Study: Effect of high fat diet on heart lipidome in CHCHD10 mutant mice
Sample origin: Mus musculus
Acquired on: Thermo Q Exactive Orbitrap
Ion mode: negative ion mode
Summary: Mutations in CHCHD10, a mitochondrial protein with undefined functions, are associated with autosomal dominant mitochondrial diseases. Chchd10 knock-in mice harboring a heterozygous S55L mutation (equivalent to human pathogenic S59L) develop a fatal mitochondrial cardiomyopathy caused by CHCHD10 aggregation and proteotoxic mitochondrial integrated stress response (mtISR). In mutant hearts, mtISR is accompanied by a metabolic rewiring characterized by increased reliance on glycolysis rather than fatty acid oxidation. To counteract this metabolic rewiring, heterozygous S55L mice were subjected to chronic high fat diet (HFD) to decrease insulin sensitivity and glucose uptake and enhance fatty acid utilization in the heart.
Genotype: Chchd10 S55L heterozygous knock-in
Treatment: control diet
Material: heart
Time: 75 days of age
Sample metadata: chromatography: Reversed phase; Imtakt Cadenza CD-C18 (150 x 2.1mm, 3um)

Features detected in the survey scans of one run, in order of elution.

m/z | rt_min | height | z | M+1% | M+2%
214.3823 | 14.41 | 1.0e5 | - | - | -
689.0047 | 14.41 | 4.7e4 | - | - | -
1123.4479 | 14.41 | 4.5e4 | - | - | -
793.5017 | 14.43 | 2.7e5 | 1 | 45 | -
987.4770 | 14.43 | 2.0e5 | 1 | 82 | 22
1061.4847 | 14.43 | 1.9e5 | 1 | 48 | -
1009.4725 | 14.43 | 1.1e5 | - | - | -
998.4480 | 14.43 | 8.6e4 | 1 | 81 | -
1077.4586 | 14.43 | 8.4e4 | 1 | 106 | 53
958.4718 | 14.43 | 6.9e4 | - | - | -
1004.4656 | 14.43 | 5.5e4 | - | - | -
1129.4728 | 14.43 | 5.4e4 | - | - | -
1025.4321 | 14.43 | 5.1e4 | - | - | -
971.4987 | 14.43 | 4.7e4 | - | - | -
214.6332 | 14.43 | 4.5e4 | - | - | -
1010.4804 | 14.45 | 2.0e5 | 1 | 50 | 21
955.4913 | 14.45 | 8.0e4 | - | - | -
312.1717 | 14.45 | 6.8e4 | - | - | -
1002.4475 | 14.45 | 6.6e4 | - | - | -
633.8851 | 14.45 | 4.7e4 | - | - | -
588.4669 | 14.47 | 1.7e5 | 1 | 50 | -
892.5317 | 14.47 | 1.3e5 | 1 | 80 | -
959.4432 | 14.47 | 6.4e4 | - | - | -
878.4968 | 14.49 | 1.3e5 | 1 | 56 | -
650.9490 | 14.49 | 8.4e4 | 1 | 47 | -
1165.7193 | 14.49 | 5.4e4 | 1 | 91 | -
1000.4549 | 14.49 | 5.1e4 | - | - | -
826.5543 | 14.51 | 3.2e5 | 1 | 46 | -
736.4928 | 14.51 | 2.8e5 | 1 | 46 | 14
1028.4637 | 14.51 | 6.7e4 | - | - | -
895.4844 | 14.51 | 6.2e4 | - | - | -
946.4833 | 14.51 | 4.8e4 | - | - | -
947.5006 | 14.51 | 4.8e4 | - | - | -
634.8815 | 14.53 | 9.3e4 | 1 | 42 | -
983.4608 | 14.53 | 9.1e4 | - | - | -
981.5052 | 14.53 | 9.0e4 | 1 | 59 | -
1037.5017 | 14.53 | 8.4e4 | - | - | -
985.4598 | 14.53 | 7.4e4 | 1 | 75 | -
1098.4680 | 14.53 | 6.2e4 | - | - | -
207.1385 | 14.53 | 5.5e4 | - | - | -
